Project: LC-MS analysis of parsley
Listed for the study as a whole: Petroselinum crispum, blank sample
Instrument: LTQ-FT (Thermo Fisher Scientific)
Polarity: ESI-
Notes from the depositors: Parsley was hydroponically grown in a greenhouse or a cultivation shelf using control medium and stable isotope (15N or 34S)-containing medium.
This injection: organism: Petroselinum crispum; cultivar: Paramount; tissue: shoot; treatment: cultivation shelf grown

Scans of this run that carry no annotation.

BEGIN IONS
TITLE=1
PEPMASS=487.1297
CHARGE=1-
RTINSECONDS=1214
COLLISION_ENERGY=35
295.169 999
469.023 868
441.287 523
425.365 373
242.794 229
397.114 161
384.168 119
427.463 119
172.928 109
END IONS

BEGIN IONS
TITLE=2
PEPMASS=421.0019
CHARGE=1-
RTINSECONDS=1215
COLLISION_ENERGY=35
190.984 999
END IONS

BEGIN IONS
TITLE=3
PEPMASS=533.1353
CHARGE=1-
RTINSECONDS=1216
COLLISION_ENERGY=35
515.092 999
487.121 459
489.152 457
436.812 279
429.281 187
END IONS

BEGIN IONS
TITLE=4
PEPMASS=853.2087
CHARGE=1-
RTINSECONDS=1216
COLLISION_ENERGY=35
808.505 999
END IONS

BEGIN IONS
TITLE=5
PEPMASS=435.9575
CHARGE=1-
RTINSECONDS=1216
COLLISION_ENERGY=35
332.044 999
417.977 830
258.044 750
301.859 566
391.981 430
345.818 302
199.954 206
329.896 116
191.100 84
213.984 71
331.320 59
304.024 57
287.930 57
244.008 51
400.009 46
END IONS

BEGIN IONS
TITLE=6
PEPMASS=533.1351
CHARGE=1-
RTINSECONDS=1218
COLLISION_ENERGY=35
404.317 999
497.232 619
343.234 395
299.249 387
429.101 363
481.380 339
345.423 179
446.911 168
489.562 168
END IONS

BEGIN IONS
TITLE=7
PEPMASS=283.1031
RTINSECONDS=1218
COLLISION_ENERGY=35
237.155 999
268.082 38
END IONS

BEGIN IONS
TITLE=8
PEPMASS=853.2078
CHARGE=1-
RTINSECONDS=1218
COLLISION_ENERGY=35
675.470 999
661.195 578
511.949 478
513.164 441
678.809 231
END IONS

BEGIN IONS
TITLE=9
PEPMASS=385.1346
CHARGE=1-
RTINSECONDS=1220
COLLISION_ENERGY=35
339.175 999
END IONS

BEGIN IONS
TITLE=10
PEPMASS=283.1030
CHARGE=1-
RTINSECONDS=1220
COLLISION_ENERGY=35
237.126 999
END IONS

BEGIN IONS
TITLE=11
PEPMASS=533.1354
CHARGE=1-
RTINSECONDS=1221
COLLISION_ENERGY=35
190.894 999
515.045 358
443.064 238
359.107 187
515.697 100
498.233 99
375.253 70
356.281 67
489.263 57
295.234 55
341.053 50
306.296 42
END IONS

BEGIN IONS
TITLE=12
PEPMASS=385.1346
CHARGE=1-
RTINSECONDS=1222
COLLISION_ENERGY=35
339.178 999
END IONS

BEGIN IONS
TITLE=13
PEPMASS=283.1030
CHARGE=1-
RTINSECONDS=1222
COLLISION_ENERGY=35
237.088 999
END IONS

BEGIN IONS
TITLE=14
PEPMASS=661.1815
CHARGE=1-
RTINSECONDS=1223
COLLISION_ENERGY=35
629.242 999
471.347 731
585.268 393
643.258 243
513.295 168
567.352 150
601.365 117
619.344 88
453.280 70
495.268 38
411.299 34
END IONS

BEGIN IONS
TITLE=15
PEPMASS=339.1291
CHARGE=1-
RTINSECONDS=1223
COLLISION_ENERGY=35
207.055 999
160.984 66
END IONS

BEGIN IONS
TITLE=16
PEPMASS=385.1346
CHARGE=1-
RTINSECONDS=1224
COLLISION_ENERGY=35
339.169 999
END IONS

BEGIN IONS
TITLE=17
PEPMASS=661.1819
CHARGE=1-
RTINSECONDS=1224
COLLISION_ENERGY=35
629.225 999
471.257 613
585.295 439
643.276 410
513.235 208
567.240 135
619.279 108
601.367 105
453.187 83
495.194 50
611.318 44
617.355 33
435.237 32
END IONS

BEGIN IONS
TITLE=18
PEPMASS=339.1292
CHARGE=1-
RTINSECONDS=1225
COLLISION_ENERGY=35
207.047 999
160.985 76
293.080 40
END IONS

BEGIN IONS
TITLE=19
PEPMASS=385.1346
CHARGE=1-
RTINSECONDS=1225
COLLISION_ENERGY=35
340.287 999
339.378 137
END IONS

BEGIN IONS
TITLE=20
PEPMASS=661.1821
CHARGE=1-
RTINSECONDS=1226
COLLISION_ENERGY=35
629.331 999
471.290 654
585.324 351
643.311 316
513.245 193
601.313 138
567.333 134
619.255 85
453.269 76
411.206 67
495.248 34
END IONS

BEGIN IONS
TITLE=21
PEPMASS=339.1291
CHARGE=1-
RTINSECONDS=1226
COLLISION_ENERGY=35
207.056 999
161.022 68
END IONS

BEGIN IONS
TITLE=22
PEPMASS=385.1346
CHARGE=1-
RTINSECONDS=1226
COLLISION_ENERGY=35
340.206 999
339.203 105
END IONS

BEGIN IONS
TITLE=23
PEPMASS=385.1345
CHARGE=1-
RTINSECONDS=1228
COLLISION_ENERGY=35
340.164 999
339.234 151
END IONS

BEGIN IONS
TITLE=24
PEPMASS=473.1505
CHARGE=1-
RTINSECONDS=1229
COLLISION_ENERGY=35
427.058 999
454.726 384
132.987 316
455.385 263
294.978 195
341.139 181
339.382 179
269.072 150
392.205 149
387.044 140
409.335 140
342.284 127
456.145 115
325.134 110
401.449 106
343.161 99
425.250 94
190.841 89
193.197 68
389.072 57
453.078 54
411.083 46
369.319 43
353.297 43
END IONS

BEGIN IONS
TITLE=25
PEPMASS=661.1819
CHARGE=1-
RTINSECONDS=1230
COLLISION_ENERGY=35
630.227 999
629.185 788
471.240 661
472.349 493
586.271 396
644.302 336
585.275 322
643.379 213
513.185 201
567.397 109
540.197 105
620.236 99
453.355 93
601.359 82
514.310 80
602.368 77
619.243 69
495.042 63
568.319 61
454.242 52
569.199 35
381.193 34
411.162 30
END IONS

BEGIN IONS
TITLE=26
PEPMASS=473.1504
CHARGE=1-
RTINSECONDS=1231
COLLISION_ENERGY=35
427.004 999
455.428 414
133.124 381
341.221 299
311.054 181
295.266 132
375.439 122
453.250 105
389.021 104
386.782 95
191.035 94
382.867 84
161.083 79
353.075 67
338.417 65
339.408 64
427.822 53
381.160 47
443.095 45
300.302 45
321.146 44
243.113 40
358.072 31
END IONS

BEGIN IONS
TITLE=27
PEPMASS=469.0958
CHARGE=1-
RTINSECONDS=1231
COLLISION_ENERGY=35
422.971 999
385.071 805
339.204 280
306.382 83
393.445 70
450.888 66
346.953 40
320.175 38
END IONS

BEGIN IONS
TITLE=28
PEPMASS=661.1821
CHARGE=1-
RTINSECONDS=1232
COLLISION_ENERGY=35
630.281 999
629.320 915
471.264 677
472.219 526
586.320 352
585.250 292
644.258 283
643.176 222
513.205 188
514.335 175
568.289 160
453.239 133
602.326 125
620.307 109
435.262 97
567.181 86
619.429 77
454.158 71
601.387 67
495.179 60
540.141 48
411.233 44
321.231 41
412.109 40
570.296 32
612.131 31
611.372 30
END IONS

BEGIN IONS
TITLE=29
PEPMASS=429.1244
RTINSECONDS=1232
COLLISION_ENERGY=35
383.242 999
339.181 457
341.271 192
191.051 33
END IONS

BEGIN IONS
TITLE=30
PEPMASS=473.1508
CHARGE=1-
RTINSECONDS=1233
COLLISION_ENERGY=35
427.224 999
453.208 603
386.988 521
342.293 466
341.270 366
282.161 331
455.383 231
388.874 230
295.301 205
397.141 169
429.113 150
399.125 147
454.297 134
343.116 126
375.158 120
344.178 102
340.154 98
442.231 86
326.953 81
246.003 80
383.258 76
353.305 75
325.001 70
274.845 61
293.302 58
386.044 56
165.028 53
428.497 53
269.224 50
391.274 41
END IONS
